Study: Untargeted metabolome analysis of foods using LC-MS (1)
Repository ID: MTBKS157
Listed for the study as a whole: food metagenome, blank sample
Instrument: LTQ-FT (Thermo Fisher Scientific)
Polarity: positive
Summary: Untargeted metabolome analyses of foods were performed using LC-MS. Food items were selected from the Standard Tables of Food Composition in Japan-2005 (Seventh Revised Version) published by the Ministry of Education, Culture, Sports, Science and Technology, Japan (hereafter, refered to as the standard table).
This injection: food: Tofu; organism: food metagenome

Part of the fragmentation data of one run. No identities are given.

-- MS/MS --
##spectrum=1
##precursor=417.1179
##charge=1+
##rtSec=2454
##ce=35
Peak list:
255.062 | 1000

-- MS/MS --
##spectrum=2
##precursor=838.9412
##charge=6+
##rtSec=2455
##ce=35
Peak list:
541.210 | 67
630.501 | 41
697.613 | 32
803.992 | 49
853.355 | 27
873.542 | 248
895.359 | 46
899.036 | 1000
900.464 | 34
910.228 | 209
921.609 | 111
928.036 | 256
947.114 | 30
956.437 | 71
964.225 | 30
964.884 | 43
988.537 | 96
1016.430 | 46
1020.524 | 43
1046.593 | 69
1047.618 | 43
1123.090 | 29
1123.709 | 66
1932.296 | 27
1941.926 | 60
1974.131 | 43
1991.200 | 31
1996.389 | 49

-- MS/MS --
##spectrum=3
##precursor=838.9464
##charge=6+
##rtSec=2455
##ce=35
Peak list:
541.445 | 61
565.049 | 24
630.548 | 44
698.869 | 27
728.373 | 27
803.859 | 38
869.052 | 28
873.538 | 229
895.381 | 35
898.928 | 1000
899.952 | 49
910.180 | 211
921.548 | 74
927.912 | 245
956.237 | 56
964.508 | 82
988.501 | 68
1045.333 | 22
1046.534 | 100
1047.568 | 43
1123.513 | 72
1926.457 | 33
1934.925 | 53
1938.009 | 36
1954.443 | 30
1965.691 | 78
1967.525 | 129
1998.292 | 74

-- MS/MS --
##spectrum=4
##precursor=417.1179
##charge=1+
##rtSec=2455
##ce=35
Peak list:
255.093 | 668
256.066 | 1000

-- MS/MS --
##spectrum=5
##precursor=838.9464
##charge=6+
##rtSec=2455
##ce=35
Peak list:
541.382 | 52
697.560 | 18
803.956 | 66
813.168 | 27
873.605 | 220
879.741 | 18
895.339 | 29
899.056 | 1000
910.221 | 191
921.131 | 33
921.800 | 105
928.038 | 231
928.829 | 63
955.992 | 52
956.651 | 41
964.557 | 42
988.424 | 67
1020.701 | 47
1045.467 | 19
1047.568 | 27
1123.500 | 74
1821.032 | 23
1918.901 | 23
1966.593 | 141
1978.751 | 20
1980.853 | 20
1990.134 | 105
1993.202 | 126

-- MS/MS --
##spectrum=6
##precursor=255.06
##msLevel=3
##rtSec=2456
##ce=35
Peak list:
104.550 | 10
132.699 | 16
136.896 | 598
141.029 | 13
144.940 | 125
153.059 | 66
157.028 | 28
164.969 | 28
171.133 | 41
181.093 | 71
184.980 | 23
187.110 | 24
193.262 | 15
199.018 | 1000
208.944 | 12
210.967 | 87
213.072 | 10
227.112 | 651
237.163 | 212

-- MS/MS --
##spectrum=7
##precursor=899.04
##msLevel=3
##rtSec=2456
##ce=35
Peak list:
353.509 | 31
412.404 | 32
495.253 | 58
517.271 | 36
565.181 | 179
652.289 | 46
653.478 | 35
669.448 | 169
670.311 | 31
686.818 | 34
688.950 | 80
707.372 | 54
745.696 | 73
756.449 | 58
788.037 | 46
806.204 | 44
821.080 | 112
831.264 | 131
840.766 | 39
854.293 | 37
855.681 | 122
858.125 | 102
859.889 | 30
862.787 | 65
868.664 | 93
869.534 | 209
872.344 | 54
873.568 | 1000

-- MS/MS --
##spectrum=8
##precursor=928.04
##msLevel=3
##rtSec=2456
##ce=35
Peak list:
565.040 | 46
614.055 | 27
743.554 | 63
847.192 | 18
869.222 | 309
870.018 | 24
873.362 | 1000
873.983 | 52
917.844 | 32

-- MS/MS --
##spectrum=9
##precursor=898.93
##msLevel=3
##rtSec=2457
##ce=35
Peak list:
336.264 | 22
371.478 | 41
383.314 | 36
392.101 | 50
554.351 | 22
556.826 | 65
557.604 | 26
559.295 | 32
565.234 | 154
608.776 | 25
620.100 | 28
651.484 | 38
669.136 | 42
757.458 | 29
795.266 | 40
813.481 | 83
816.920 | 33
826.989 | 37
836.864 | 43
853.337 | 69
854.445 | 62
858.394 | 133
861.086 | 79
868.999 | 155
869.802 | 51
873.443 | 1000
874.355 | 29
874.977 | 62

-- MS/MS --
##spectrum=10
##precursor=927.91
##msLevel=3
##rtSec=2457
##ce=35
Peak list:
483.636 | 17
564.779 | 217
565.551 | 66
566.410 | 36
576.082 | 73
794.234 | 184
825.307 | 133
846.124 | 26
847.602 | 19
869.319 | 779
872.209 | 19
873.735 | 1000
877.290 | 24
910.489 | 322
912.445 | 94

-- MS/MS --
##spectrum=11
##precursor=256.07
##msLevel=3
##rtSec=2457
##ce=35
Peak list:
61.063 | 121
88.864 | 13
130.943 | 30
132.969 | 18
133.956 | 16
136.886 | 470
137.969 | 336
144.999 | 112
146.071 | 122
150.268 | 34
153.941 | 26
156.155 | 16
156.931 | 24
158.009 | 17
165.974 | 71
170.843 | 24
171.749 | 24
181.073 | 130
182.179 | 120
184.058 | 13
199.111 | 256
200.075 | 867
209.223 | 28
210.293 | 52
212.061 | 89
227.231 | 203
228.171 | 1000
238.126 | 651

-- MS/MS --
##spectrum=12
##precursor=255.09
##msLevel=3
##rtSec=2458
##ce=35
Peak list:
92.690 | 14
120.028 | 27
134.568 | 24
136.985 | 547
138.008 | 124
145.011 | 76
145.974 | 35
148.886 | 24
157.069 | 84
159.202 | 14
165.220 | 30
170.942 | 20
180.842 | 21
185.194 | 41
185.952 | 20
199.111 | 1000
200.127 | 551
209.090 | 36
210.239 | 47
211.236 | 50
212.327 | 44
213.093 | 31
214.153 | 14
225.204 | 18
227.073 | 752
228.121 | 239
237.094 | 252
238.051 | 274

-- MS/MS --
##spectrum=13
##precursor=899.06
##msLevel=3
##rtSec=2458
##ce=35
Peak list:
313.176 | 39
499.050 | 41
549.811 | 29
556.432 | 51
565.716 | 62
566.436 | 36
634.963 | 37
651.186 | 43
669.494 | 47
688.633 | 60
756.555 | 37
764.722 | 33
765.723 | 34
782.486 | 62
793.482 | 28
811.780 | 41
813.400 | 28
826.059 | 60
851.319 | 32
853.599 | 77
855.566 | 58
858.596 | 110
860.970 | 30
869.182 | 176
873.488 | 1000
874.406 | 43
875.075 | 34
875.721 | 37

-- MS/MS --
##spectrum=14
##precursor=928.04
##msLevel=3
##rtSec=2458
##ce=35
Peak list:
371.239 | 17
513.333 | 31
840.363 | 40
845.385 | 53
869.104 | 200
873.345 | 1000
881.071 | 67
894.634 | 17
910.758 | 140
917.524 | 63

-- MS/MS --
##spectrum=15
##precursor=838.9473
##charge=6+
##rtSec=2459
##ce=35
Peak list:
541.468 | 38
698.854 | 27
804.305 | 33
813.236 | 45
873.373 | 245
874.016 | 43
895.638 | 48
899.003 | 1000
900.258 | 42
910.294 | 189
921.581 | 72
928.169 | 200
956.215 | 88
964.637 | 51
988.641 | 84
1020.559 | 28
1123.228 | 56
1123.879 | 27
1849.566 | 73
1869.273 | 29
1943.687 | 53
1947.441 | 28
1968.643 | 57
1971.065 | 221
1975.716 | 28
1978.272 | 65
1988.648 | 103
1989.740 | 90

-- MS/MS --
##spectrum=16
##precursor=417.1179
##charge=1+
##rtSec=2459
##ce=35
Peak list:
255.070 | 509
256.076 | 1000

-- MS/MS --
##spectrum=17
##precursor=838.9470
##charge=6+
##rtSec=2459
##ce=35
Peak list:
541.335 | 60
873.467 | 311
895.499 | 43
898.936 | 1000
910.055 | 173
921.513 | 99
927.989 | 246
956.344 | 122
964.239 | 51
988.420 | 109
1046.591 | 37
1122.821 | 39
1123.531 | 64
1906.177 | 95
1920.026 | 131
1929.613 | 79
1947.714 | 120
1953.334 | 292
1959.313 | 48
1966.387 | 52
1967.040 | 70
1971.168 | 54
1987.578 | 93
1988.962 | 851
1991.581 | 118
1993.460 | 131
1995.991 | 89
1998.571 | 54

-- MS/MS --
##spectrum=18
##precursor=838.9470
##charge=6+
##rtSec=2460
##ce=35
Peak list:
541.238 | 60
803.885 | 52
813.354 | 29
873.495 | 287
895.545 | 54
899.092 | 1000
910.314 | 183
921.653 | 85
927.890 | 187
928.664 | 28
956.164 | 108
964.474 | 56
988.527 | 80
1016.198 | 32
1020.645 | 51
1123.309 | 74
1883.618 | 22
1903.901 | 37
1925.328 | 48
1935.503 | 122
1936.342 | 50
1964.749 | 171
1967.152 | 29
1968.395 | 32
1980.187 | 21
1981.421 | 23
1982.887 | 21
1997.213 | 51

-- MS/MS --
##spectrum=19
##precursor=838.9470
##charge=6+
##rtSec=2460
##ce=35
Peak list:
873.208 | 95
899.006 | 642
910.074 | 129
921.494 | 65
927.855 | 75
956.249 | 57
1836.124 | 68
1848.661 | 59
1865.214 | 184
1872.157 | 135
1897.395 | 67
1919.062 | 61
1931.304 | 68
1932.336 | 79
1939.046 | 217
1944.184 | 266
1946.394 | 53
1958.636 | 86
1961.312 | 60
1969.120 | 195
1974.411 | 53
1977.042 | 67
1978.557 | 353
1988.867 | 98
1992.703 | 269
1993.530 | 929
1996.395 | 1000
1998.091 | 132

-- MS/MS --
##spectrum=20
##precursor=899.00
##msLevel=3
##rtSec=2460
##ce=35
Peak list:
412.166 | 34
456.648 | 27
539.079 | 43
540.372 | 53
556.329 | 27
558.370 | 27
565.162 | 78
614.184 | 38
652.339 | 33
669.196 | 55
681.432 | 29
684.147 | 31
756.353 | 49
782.230 | 36
812.823 | 36
836.063 | 35
836.871 | 30
853.292 | 54
855.362 | 63
858.788 | 41
865.115 | 64
866.763 | 75
868.648 | 139
869.252 | 106
869.925 | 127
873.455 | 1000
874.493 | 31
875.211 | 42

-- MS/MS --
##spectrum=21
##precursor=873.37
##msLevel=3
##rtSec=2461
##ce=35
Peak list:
465.409 | 234
499.623 | 219
507.866 | 166
556.520 | 82
559.440 | 111
565.711 | 226
576.702 | 73
612.366 | 97
667.853 | 245
669.157 | 124
687.466 | 144
717.580 | 120
762.986 | 146
788.174 | 472
800.163 | 219
811.860 | 145
821.703 | 237
825.326 | 179
826.184 | 1000
830.559 | 265
831.414 | 355
834.776 | 173
835.550 | 205
845.434 | 142
846.902 | 168
854.617 | 771
860.049 | 141
864.856 | 264

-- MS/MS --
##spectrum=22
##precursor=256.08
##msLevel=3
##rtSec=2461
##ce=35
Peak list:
102.846 | 12
132.875 | 27
136.965 | 407
137.976 | 287
142.122 | 17
144.959 | 16
145.893 | 24
149.118 | 14
154.044 | 16
158.014 | 21
160.181 | 11
164.936 | 24
166.193 | 16
168.946 | 19
172.255 | 19
181.989 | 38
186.070 | 63
186.975 | 17
199.100 | 271
200.041 | 1000
210.000 | 16
211.570 | 19
212.183 | 41
213.217 | 12
227.324 | 154
228.078 | 552
237.300 | 19
238.145 | 214

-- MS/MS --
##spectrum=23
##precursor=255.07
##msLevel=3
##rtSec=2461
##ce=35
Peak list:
121.010 | 15
130.876 | 21
133.081 | 24
136.900 | 652
138.011 | 81
141.060 | 16
145.088 | 156
145.993 | 20
149.079 | 27
153.105 | 13
157.040 | 34
157.979 | 23
165.065 | 30
166.100 | 56
181.132 | 95
182.035 | 11
185.009 | 96
185.976 | 31
199.084 | 1000
200.115 | 343
210.305 | 52
211.120 | 45
212.183 | 26
213.144 | 32
227.144 | 655
228.149 | 285
237.211 | 392
238.159 | 137

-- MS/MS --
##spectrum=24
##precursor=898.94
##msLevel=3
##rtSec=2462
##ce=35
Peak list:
377.271 | 49
412.242 | 87
466.015 | 71
512.063 | 50
556.365 | 66
564.933 | 256
651.804 | 44
669.299 | 118
721.927 | 47
722.754 | 67
756.529 | 86
782.325 | 85
793.450 | 58
798.991 | 52
815.443 | 53
826.001 | 58
836.465 | 68
844.526 | 63
853.362 | 148
855.091 | 98
858.573 | 332
866.904 | 62
868.803 | 349
869.502 | 378
873.379 | 1000
874.926 | 56
880.482 | 55
888.731 | 154

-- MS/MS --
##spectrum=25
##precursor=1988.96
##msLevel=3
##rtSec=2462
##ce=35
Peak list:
1577.401 | 108
1825.341 | 84
1843.118 | 83
1846.326 | 84
1882.869 | 179
1892.885 | 62
1897.240 | 256
1903.825 | 53
1909.240 | 45
1925.138 | 68
1932.557 | 67
1933.590 | 243
1934.793 | 625
1939.392 | 64
1942.211 | 46
1946.816 | 202
1949.711 | 76
1950.811 | 483
1957.598 | 196
1960.882 | 287
1968.544 | 130
1972.168 | 589
1973.911 | 59
1974.750 | 1000
1978.740 | 306
1982.760 | 56
1984.747 | 551
1985.386 | 140

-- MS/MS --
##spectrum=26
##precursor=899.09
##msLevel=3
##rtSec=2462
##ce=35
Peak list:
412.279 | 34
425.142 | 35
540.203 | 37
565.189 | 179
565.984 | 69
632.615 | 32
652.324 | 38
669.246 | 46
671.336 | 45
684.473 | 31
688.932 | 89
712.530 | 69
719.406 | 58
763.458 | 66
782.806 | 41
799.308 | 41
835.753 | 41
841.414 | 49
848.948 | 56
855.573 | 32
861.125 | 55
862.181 | 78
864.185 | 50
868.823 | 195
869.686 | 110
873.052 | 148
873.663 | 1000
886.727 | 44

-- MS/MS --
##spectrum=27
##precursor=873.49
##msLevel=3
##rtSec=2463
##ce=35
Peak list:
295.348 | 86
296.311 | 142
406.189 | 44
457.521 | 122
465.358 | 127
521.166 | 73
534.236 | 32
539.430 | 250
553.143 | 83
556.978 | 193
576.164 | 186
612.675 | 134
687.643 | 87
688.407 | 32
713.957 | 225
727.311 | 195
741.547 | 81
821.228 | 41
826.793 | 36
830.976 | 307
844.860 | 421
845.523 | 1000
848.641 | 105
855.326 | 161
860.297 | 962
864.712 | 525

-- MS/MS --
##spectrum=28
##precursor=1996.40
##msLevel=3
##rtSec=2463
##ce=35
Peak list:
1795.965 | 91
1845.703 | 27
1848.987 | 125
1856.216 | 25
1872.928 | 26
1879.837 | 28
1892.191 | 54
1901.649 | 561
1903.134 | 29
1918.050 | 43
1927.198 | 28
1933.506 | 27
1954.269 | 42
1957.473 | 87
1963.057 | 294
1964.560 | 64
1965.520 | 38
1966.368 | 16
1967.479 | 178
1972.953 | 239
1975.123 | 16
1978.721 | 58
1981.139 | 63
1982.906 | 202
1986.205 | 1000
1989.380 | 48
1991.364 | 505
1992.711 | 18

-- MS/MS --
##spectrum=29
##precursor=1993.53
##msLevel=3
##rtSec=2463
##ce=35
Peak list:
1860.159 | 105
1870.405 | 68
1872.343 | 53
1876.274 | 620
1891.504 | 44
1892.848 | 57
1903.348 | 95
1907.403 | 200
1909.219 | 61
1910.121 | 144
1913.518 | 81
1921.768 | 69
1938.466 | 105
1954.770 | 126
1955.670 | 371
1959.395 | 180
1964.482 | 49
1967.114 | 222
1969.120 | 484
1970.682 | 369
1971.442 | 741
1975.586 | 53
1983.670 | 72
1985.269 | 571
1986.978 | 264
1989.573 | 72
1991.111 | 1000
1991.781 | 942

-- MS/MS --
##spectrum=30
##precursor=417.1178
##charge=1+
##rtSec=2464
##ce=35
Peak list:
255.109 | 423
256.097 | 1000

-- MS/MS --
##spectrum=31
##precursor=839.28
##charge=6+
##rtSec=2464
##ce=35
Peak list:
541.368 | 47
605.478 | 20
698.815 | 33
728.527 | 22
804.000 | 58
813.027 | 24
873.302 | 293
895.412 | 70
898.884 | 1000
899.913 | 35
910.191 | 180
921.570 | 87
927.920 | 186
956.156 | 71
964.542 | 31
988.450 | 108
1020.420 | 59
1046.575 | 20
1123.388 | 63
1915.852 | 154
1918.441 | 42
1940.632 | 21
1947.351 | 127
1954.799 | 21
1973.731 | 29
1991.286 | 29
1996.729 | 26
1998.343 | 38

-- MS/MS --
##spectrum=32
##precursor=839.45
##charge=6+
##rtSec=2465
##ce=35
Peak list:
541.228 | 55
698.591 | 25
804.106 | 41
812.997 | 26
873.513 | 284
895.427 | 39
898.998 | 1000
900.045 | 22
910.163 | 201
921.601 | 81
927.966 | 256
956.216 | 87
964.579 | 65
988.633 | 62
1020.399 | 35
1021.060 | 17
1123.479 | 87
1808.799 | 28
1929.446 | 23
1936.465 | 36
1952.843 | 17
1973.938 | 33
1975.444 | 33
1977.159 | 19
1979.167 | 35
1989.012 | 79
1995.599 | 20
1998.450 | 26

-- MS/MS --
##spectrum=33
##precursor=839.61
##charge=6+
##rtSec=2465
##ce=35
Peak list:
541.362 | 38
542.382 | 21
699.037 | 26
728.745 | 22
804.026 | 65
873.430 | 235
895.426 | 39
899.049 | 1000
909.790 | 30
910.434 | 166
921.658 | 95
928.045 | 219
956.360 | 55
964.680 | 51
988.494 | 97
1020.680 | 25
1123.250 | 22
1123.960 | 24
1880.972 | 29
1906.276 | 160
1955.690 | 23
1970.507 | 26
1972.514 | 34
1984.160 | 124
1985.297 | 55
1989.379 | 43
1990.499 | 24
1998.057 | 39

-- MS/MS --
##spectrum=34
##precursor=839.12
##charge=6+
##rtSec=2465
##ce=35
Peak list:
541.489 | 37
728.552 | 40
804.185 | 53
873.311 | 200
895.321 | 39
898.846 | 1000
899.813 | 75
909.952 | 146
910.608 | 75
921.461 | 72
927.851 | 241
956.078 | 96
988.514 | 38
1123.211 | 39
1879.630 | 77
1927.710 | 74
1934.667 | 135
1939.614 | 39
1946.762 | 37
1949.707 | 40
1955.189 | 60
1960.244 | 38
1967.536 | 50
1976.341 | 54
1982.142 | 45
1986.408 | 43
1995.976 | 54
1996.799 | 48

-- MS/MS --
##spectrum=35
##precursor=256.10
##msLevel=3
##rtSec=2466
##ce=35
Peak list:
128.907 | 10
136.953 | 175
137.981 | 205
145.132 | 33
146.077 | 58
149.746 | 11
153.994 | 26
157.197 | 10
158.142 | 23
166.097 | 19
172.038 | 12
181.004 | 37
183.999 | 16
185.059 | 15
185.957 | 41
189.018 | 14
193.772 | 15
196.997 | 17
198.148 | 16
199.063 | 161
200.087 | 1000
211.292 | 45
212.082 | 49
214.246 | 21
227.083 | 56
228.127 | 604
236.978 | 19
238.195 | 247

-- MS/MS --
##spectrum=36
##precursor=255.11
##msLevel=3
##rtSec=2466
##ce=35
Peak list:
92.882 | 12
119.084 | 39
120.920 | 45
132.890 | 26
136.919 | 624
137.977 | 146
141.996 | 15
145.011 | 149
145.998 | 58
148.967 | 26
157.002 | 12
164.993 | 87
166.314 | 16
171.102 | 37
171.918 | 12
181.168 | 14
185.020 | 92
186.011 | 30
199.061 | 1000
200.116 | 874
209.081 | 16
210.068 | 27
211.007 | 46
212.022 | 46
227.050 | 514
228.058 | 555
237.021 | 213
238.121 | 300

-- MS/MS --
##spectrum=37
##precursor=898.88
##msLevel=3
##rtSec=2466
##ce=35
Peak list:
384.451 | 32
412.309 | 34
465.425 | 63
541.604 | 31
559.421 | 23
606.554 | 54
669.350 | 54
670.406 | 34
712.970 | 23
717.415 | 41
739.473 | 24
740.615 | 40
743.275 | 29
749.647 | 48
756.680 | 53
767.690 | 25
783.564 | 37
809.806 | 30
835.548 | 30
845.009 | 55
848.610 | 87
852.898 | 27
853.679 | 112
854.617 | 40
858.381 | 166
864.612 | 110
869.308 | 297
873.473 | 1000

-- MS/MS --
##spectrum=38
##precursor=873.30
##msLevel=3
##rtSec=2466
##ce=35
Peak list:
286.276 | 544
461.553 | 517
556.815 | 558
564.958 | 211
663.345 | 129
705.508 | 548
757.173 | 203
811.629 | 786
826.133 | 846
834.997 | 1000
835.859 | 294
840.318 | 435
843.185 | 151
854.600 | 560

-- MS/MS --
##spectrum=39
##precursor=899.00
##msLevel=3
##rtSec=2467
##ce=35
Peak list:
412.220 | 84
415.224 | 49
465.691 | 89
477.381 | 50
478.477 | 38
524.520 | 53
565.227 | 353
669.488 | 60
679.628 | 46
688.819 | 95
723.389 | 49
736.179 | 40
763.334 | 53
773.481 | 73
799.126 | 60
831.539 | 59
835.488 | 51
837.051 | 66
840.526 | 68
853.554 | 72
854.460 | 76
868.890 | 163
872.657 | 78
873.356 | 1000
874.091 | 40
878.276 | 56
878.927 | 53
882.754 | 69

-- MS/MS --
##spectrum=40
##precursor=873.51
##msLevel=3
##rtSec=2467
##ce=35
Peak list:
351.677 | 117
414.343 | 86
423.319 | 44
424.167 | 90
448.216 | 143
477.207 | 129
492.013 | 265
556.468 | 253
564.931 | 147
565.725 | 114
612.548 | 114
613.180 | 38
614.390 | 90
654.388 | 100
720.867 | 47
740.586 | 230
787.857 | 145
793.656 | 221
805.530 | 232
810.318 | 67
826.639 | 545
831.119 | 315
835.531 | 361
836.134 | 127
848.887 | 308
854.672 | 882
860.211 | 1000
865.472 | 232

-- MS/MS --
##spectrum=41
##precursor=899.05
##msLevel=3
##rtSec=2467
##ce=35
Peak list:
357.271 | 65
541.678 | 52
556.617 | 79
564.963 | 194
576.423 | 48
669.371 | 60
688.620 | 142
756.655 | 39
765.173 | 54
813.175 | 249
830.352 | 110
835.191 | 66
840.371 | 74
853.195 | 87
854.406 | 89
859.140 | 56
860.505 | 87
864.940 | 64
868.968 | 622
869.751 | 109
870.816 | 70
871.423 | 73
873.320 | 1000
874.159 | 335
875.147 | 51
876.289 | 61
880.471 | 54
888.135 | 78

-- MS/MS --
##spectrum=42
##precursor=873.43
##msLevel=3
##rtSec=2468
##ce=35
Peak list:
338.464 | 270
514.421 | 101
539.578 | 196
541.585 | 194
556.414 | 445
564.929 | 297
565.625 | 500
700.701 | 77
740.504 | 379
791.889 | 129
811.350 | 852
812.478 | 151
826.635 | 616
831.705 | 856
835.383 | 870
840.718 | 921
844.700 | 902
849.899 | 1000
854.043 | 709
854.980 | 185
860.439 | 843

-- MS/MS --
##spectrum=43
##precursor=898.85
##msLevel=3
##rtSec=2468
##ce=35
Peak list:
425.274 | 57
460.475 | 24
465.535 | 310
507.891 | 71
565.253 | 281
572.004 | 40
572.888 | 27
589.388 | 23
616.896 | 38
652.052 | 57
652.688 | 32
688.445 | 129
718.584 | 109
765.904 | 47
812.271 | 33
836.021 | 86
837.111 | 164
840.777 | 49
853.304 | 62
858.253 | 61
861.016 | 34
868.835 | 296
869.486 | 312
870.235 | 70
873.385 | 1000
874.224 | 106
875.942 | 175
876.918 | 39

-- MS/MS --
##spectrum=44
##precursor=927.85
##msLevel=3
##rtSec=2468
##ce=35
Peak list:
480.539 | 12
741.492 | 15
788.511 | 10
812.188 | 45
826.185 | 17
854.592 | 31
864.371 | 63
869.206 | 316
873.302 | 1000
874.039 | 71
894.709 | 71

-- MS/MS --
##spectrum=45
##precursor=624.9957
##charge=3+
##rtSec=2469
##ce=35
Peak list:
341.261 | 156
342.191 | 78
359.248 | 60
429.208 | 43
446.175 | 41
535.048 | 1000
535.986 | 70
548.444 | 46
554.913 | 103
575.236 | 86
576.185 | 98
581.471 | 80
584.596 | 898
585.571 | 56
587.367 | 322
613.499 | 281
641.182 | 708
642.109 | 56
689.231 | 119
706.332 | 84
707.428 | 45
714.766 | 709
715.590 | 74
758.010 | 857
758.625 | 958
788.406 | 96
805.444 | 73
831.796 | 310

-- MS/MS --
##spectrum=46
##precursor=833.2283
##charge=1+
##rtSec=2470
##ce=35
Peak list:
342.868 | 105
412.458 | 200
416.084 | 105
416.982 | 121
461.227 | 231
478.441 | 312
482.351 | 243
509.493 | 557
511.121 | 193
569.131 | 388
585.357 | 191
615.078 | 124
620.262 | 275
641.677 | 228
650.748 | 107
669.969 | 162
676.619 | 172
708.235 | 260
775.757 | 321
778.686 | 147
789.024 | 305
799.550 | 1000
801.504 | 123
806.087 | 324
809.141 | 256
812.696 | 514
815.155 | 244
816.630 | 264

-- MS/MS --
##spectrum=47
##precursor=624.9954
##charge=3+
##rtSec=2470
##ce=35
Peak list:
341.246 | 108
342.180 | 33
359.155 | 44
428.247 | 24
429.314 | 42
446.193 | 41
526.637 | 27
535.040 | 892
548.510 | 32
554.928 | 64
558.036 | 23
575.299 | 39
576.181 | 56
581.319 | 48
584.614 | 628
587.252 | 216
594.363 | 26
613.453 | 288
640.948 | 362
641.585 | 124
689.187 | 67
706.329 | 82
714.727 | 483
758.236 | 1000
787.562 | 26
788.382 | 90
805.342 | 71
831.773 | 245

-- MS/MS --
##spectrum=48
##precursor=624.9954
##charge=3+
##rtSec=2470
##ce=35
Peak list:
341.267 | 113
342.252 | 38
359.218 | 44
535.081 | 579
535.889 | 86
548.471 | 64
554.750 | 51
575.314 | 46
576.264 | 57
584.598 | 708
585.583 | 78
587.426 | 193
613.622 | 436
641.197 | 577
642.161 | 89
689.177 | 102
690.214 | 41
706.393 | 60
707.394 | 37
714.761 | 470
715.676 | 96
758.263 | 1000
759.167 | 224
788.486 | 66
805.347 | 92
831.496 | 98
832.191 | 197
1856.990 | 44

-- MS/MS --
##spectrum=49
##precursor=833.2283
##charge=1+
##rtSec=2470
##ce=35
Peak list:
368.114 | 275
588.660 | 212
591.003 | 232
612.718 | 220
615.517 | 273
644.776 | 455
671.375 | 562
683.531 | 239
697.470 | 210
704.532 | 336
707.536 | 371
708.496 | 261
725.156 | 205
730.242 | 397
749.333 | 417
750.387 | 577
757.315 | 301
765.353 | 408
779.383 | 1000
781.841 | 281
789.031 | 439
808.209 | 345
811.859 | 266
815.346 | 245
816.531 | 515
819.104 | 281
820.187 | 525
822.373 | 945

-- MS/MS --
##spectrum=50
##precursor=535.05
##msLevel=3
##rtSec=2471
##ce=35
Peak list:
402.486 | 43
420.375 | 40
429.256 | 61
437.897 | 101
452.289 | 106
463.876 | 35
469.527 | 115
476.424 | 93
477.256 | 35
478.133 | 111
481.762 | 70
482.897 | 52
486.379 | 94
487.299 | 52
490.524 | 545
491.465 | 71
499.594 | 1000
500.374 | 68
505.191 | 155
509.282 | 41
510.924 | 61
511.665 | 39
512.938 | 60
513.959 | 89
517.974 | 96
519.934 | 39
526.260 | 914
527.068 | 216

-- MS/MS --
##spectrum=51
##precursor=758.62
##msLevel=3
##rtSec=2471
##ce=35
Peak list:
348.014 | 69
349.072 | 54
420.239 | 37
434.308 | 32
442.472 | 39
447.058 | 45
452.294 | 50
486.303 | 41
491.102 | 181
512.275 | 52
526.218 | 215
527.067 | 206
528.566 | 68
534.941 | 174
561.353 | 50
575.994 | 93
584.990 | 59
617.577 | 40
700.701 | 34
713.515 | 79
714.116 | 45
722.716 | 1000
723.492 | 194
728.616 | 37
732.331 | 46
733.814 | 35
742.936 | 259
749.469 | 242
